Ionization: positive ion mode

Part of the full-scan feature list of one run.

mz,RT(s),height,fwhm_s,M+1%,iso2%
718.716,1038,1.2e2,10,51,-
499.515,1038,1.2e2,4,-,-
583.470,1038,1.1e2,8,-,-
486.504,1038,9.5e1,19,-,-
430.340,1038,8.9e1,19,-,-
457.350,1038,8.9e1,9,-,-
352.307,1038,8.0e1,16,-,-
699.222,1038,6.8e1,4,-,-
404.328,1038,6.7e1,8,-,-
1080.975,1038,5.4e1,4,-,-
417.324,1039,1.6e2,40,-,-
541.450,1039,1.4e2,14,-,-
687.663,1039,1.1e2,39,-,-
370.347,1039,7.8e1,16,-,-
402.304,1039,6.6e1,9,-,-
471.378,1039,1.5e2,14,-,-
671.613,1039,1.3e2,4,-,-
385.345,1039,1.0e2,4,-,-
414.408,1039,8.6e1,17,-,-
704.538,1039,7.6e1,3,-,-
523.394,1039,6.1e1,4,-,-
481.348,1039,5.3e1,4,-,-
601.553,1040,1.7e2,12,-,-
527.434,1040,1.6e2,4,-,-
655.584,1040,1.5e2,4,-,-
499.402,1040,1.5e2,9,-,-
697.615,1040,8.7e1,3,-,-
458.371,1040,8.7e1,3,-,-
688.201,1040,7.6e1,5,-,-
657.608,1040,1.6e2,3,-,-
916.770,1040,7.9e1,7,-,-
667.700,1040,6.5e1,4,-,-
730.709,1041,9.3e1,9,-,-
371.338,1041,8.7e1,7,-,-
511.399,1041,8.4e1,11,-,-
790.617,1041,7.8e1,3,-,-
273.174,1041,7.8e1,16,-,-
1066.945,1041,6.2e1,6,-,-
1070.963,1041,6.1e1,5,-,-
217.112,1041,5.7e1,6,-,-
1000.903,1041,5.6e1,6,-,-
1026.931,1041,5.6e1,4,-,-
422.375,1041,1.9e2,8,-,-
643.581,1041,1.8e2,6,-,-
572.442,1041,1.4e2,8,-,-
724.657,1041,1.0e2,15,-,-
539.427,1041,1.0e2,4,-,-
705.702,1041,7.7e1,7,-,-
698.226,1041,7.5e1,3,-,-
422.380,1042,1.9e2,16,-,-
654.588,1042,1.9e2,6,-,-
469.447,1042,1.7e2,15,-,-
406.342,1042,1.4e2,46,-,-
398.376,1042,1.3e2,51,-,-
513.526,1042,1.3e2,29,-,-
747.561,1042,8.4e1,3,-,-
1000.289,1042,7.7e1,5,-,-
758.583,1042,6.8e1,3,-,-
527.429,1042,1.7e2,11,-,-
696.630,1042,1.6e2,11,-,-
555.464,1042,1.2e2,3,-,-
685.641,1042,1.2e2,4,-,-
539.434,1042,9.7e1,6,-,-
485.493,1042,8.9e1,13,-,-
694.722,1042,8.9e1,9,-,-
716.559,1042,8.4e1,7,-,-
497.390,1042,8.4e1,4,-,-
537.414,1042,7.9e1,3,-,-
998.284,1042,7.7e1,4,-,-
921.732,1042,7.0e1,4,-,-
1068.960,1042,6.9e1,6,-,-
988.871,1042,5.3e1,4,-,-
474.407,1043,2.0e2,117,-,-
702.545,1043,1.8e2,23,62,-
651.663,1043,1.7e2,36,-,-
860.672,1043,1.5e2,5,56,-
675.660,1043,1.4e2,11,-,-
584.620,1043,1.4e2,5,-,-
726.651,1043,1.4e2,6,-,-
583.489,1043,1.2e2,3,-,-
667.569,1043,1.1e2,4,-,-
711.625,1043,9.9e1,7,-,-
904.712,1043,9.7e1,4,-,-
719.554,1043,7.8e1,5,-,-
400.391,1043,7.4e1,25,-,-
486.511,1043,7.4e1,4,-,-
738.674,1043,7.1e1,3,-,-
472.489,1043,7.0e1,6,-,-
378.317,1043,5.6e1,3,-,-
570.593,1043,1.6e2,9,-,-
455.431,1043,1.6e2,7,-,-
569.461,1043,1.3e2,5,-,-
528.549,1043,1.2e2,15,-,-
441.426,1043,1.2e2,5,-,-
681.592,1043,9.4e1,3,-,-
525.413,1043,9.0e1,10,-,-
367.317,1043,8.1e1,12,-,-
660.491,1043,7.7e1,11,-,-
386.373,1043,6.5e1,9,-,-
1010.882,1043,6.3e1,5,-,-
665.678,1044,1.2e2,14,-,-
710.630,1044,1.2e2,4,-,-
354.304,1044,1.0e2,13,-,-
999.295,1044,8.4e1,5,-,-
651.519,1044,7.3e1,4,-,-
456.352,1044,5.8e1,4,-,-
996.863,1044,5.8e1,5,-,-
1088.970,1044,5.6e1,7,-,-
498.398,1044,1.6e2,3,-,-
472.389,1044,1.1e2,4,-,-
780.569,1044,1.0e2,3,-,-
746.568,1044,1.0e2,14,-,-
384.358,1044,1.0e2,44,-,-
694.713,1044,9.3e1,5,-,-
601.458,1044,7.9e1,4,-,-
745.593,1044,7.2e1,4,-,-
697.633,1044,7.1e1,5,-,-
397.353,1045,1.7e2,8,-,-
629.583,1045,1.5e2,5,-,-
599.514,1045,1.4e2,5,-,-
469.368,1045,1.1e2,8,-,-
821.600,1045,1.1e2,6,-,-
653.672,1045,9.7e1,4,-,-
691.694,1045,9.5e1,17,-,-
470.388,1045,9.4e1,3,-,-
693.696,1045,8.8e1,5,-,-
1000.886,1045,7.2e1,6,-,-
408.362,1045,1.9e2,46,-,-
573.519,1045,1.7e2,7,-,-
394.348,1045,1.5e2,25,-,-
542.568,1045,1.3e2,19,-,-
555.456,1045,1.3e2,4,-,-
383.342,1045,1.2e2,23,-,-
652.563,1045,1.2e2,7,-,-
458.382,1045,1.1e2,8,-,-
653.534,1045,9.1e1,3,-,-
754.671,1045,8.4e1,5,-,-
585.619,1045,6.4e1,5,-,-
938.786,1045,6.1e1,3,-,-
543.464,1046,1.8e2,2,-,-
773.615,1046,1.5e2,4,-,-
639.531,1046,1.3e2,5,-,-
777.568,1046,1.2e2,4,-,-
617.467,1046,9.6e1,8,-,-
368.326,1046,9.5e1,13,-,-
703.697,1046,8.0e1,21,-,-
619.455,1046,7.2e1,4,-,-
837.590,1046,6.9e1,5,-,-
413.390,1046,8.4e1,4,-,-
442.343,1046,6.2e1,14,-,-
1010.867,1046,6.1e1,4,-,-
1054.953,1046,5.7e1,3,-,-
587.533,1047,1.9e2,9,-,-
498.408,1047,1.8e2,18,-,-
733.555,1047,1.3e2,8,-,-
716.702,1047,1.2e2,25,-,-
583.474,1047,1.2e2,9,-,-
540.441,1047,1.2e2,7,-,-
715.672,1047,9.0e1,3,-,-
369.325,1047,7.6e1,5,-,-
1032.918,1047,7.5e1,5,-,-
1086.974,1047,5.5e1,4,-,-
813.497,1047,2.0e2,3,50,-
748.455,1047,1.5e2,3,-,-
584.611,1047,1.5e2,23,-,-
433.359,1047,1.4e2,7,-,-
788.477,1047,1.3e2,2,-,-
687.662,1047,1.1e2,13,-,-
500.517,1047,9.5e1,4,-,-
1036.909,1047,6.2e1,12,-,-
402.316,1047,6.0e1,4,-,-
1008.871,1047,5.4e1,5,-,-
541.554,1048,1.9e2,46,-,-
682.626,1048,1.6e2,10,-,-
671.616,1048,1.4e2,15,-,-
677.673,1048,1.3e2,23,-,-
714.685,1048,1.1e2,6,-,-
693.708,1048,9.0e1,10,-,-
414.406,1048,8.5e1,17,-,-
860.643,1048,8.0e1,3,-,-
527.540,1048,1.5e2,13,-,-
704.699,1048,1.4e2,23,-,-
417.327,1048,1.4e2,2,-,-
569.476,1048,1.3e2,8,-,-
354.300,1048,9.7e1,13,-,-
428.428,1048,9.7e1,8,-,-
497.390,1048,8.9e1,3,-,-
693.702,1048,7.3e1,4,-,-
1012.905,1048,6.6e1,7,-,-
1026.905,1048,6.1e1,8,-,-
639.663,1049,1.3e2,33,-,-
638.550,1049,1.2e2,5,-,-
708.735,1049,6.7e1,5,-,-
1022.891,1049,6.6e1,6,-,-
717.709,1049,6.3e1,4,-,-
1050.913,1049,5.4e1,5,-,-
706.697,1049,1.3e2,5,-,-
500.526,1049,8.4e1,11,-,-
742.713,1049,7.7e1,4,-,-
471.481,1049,6.4e1,9,-,-
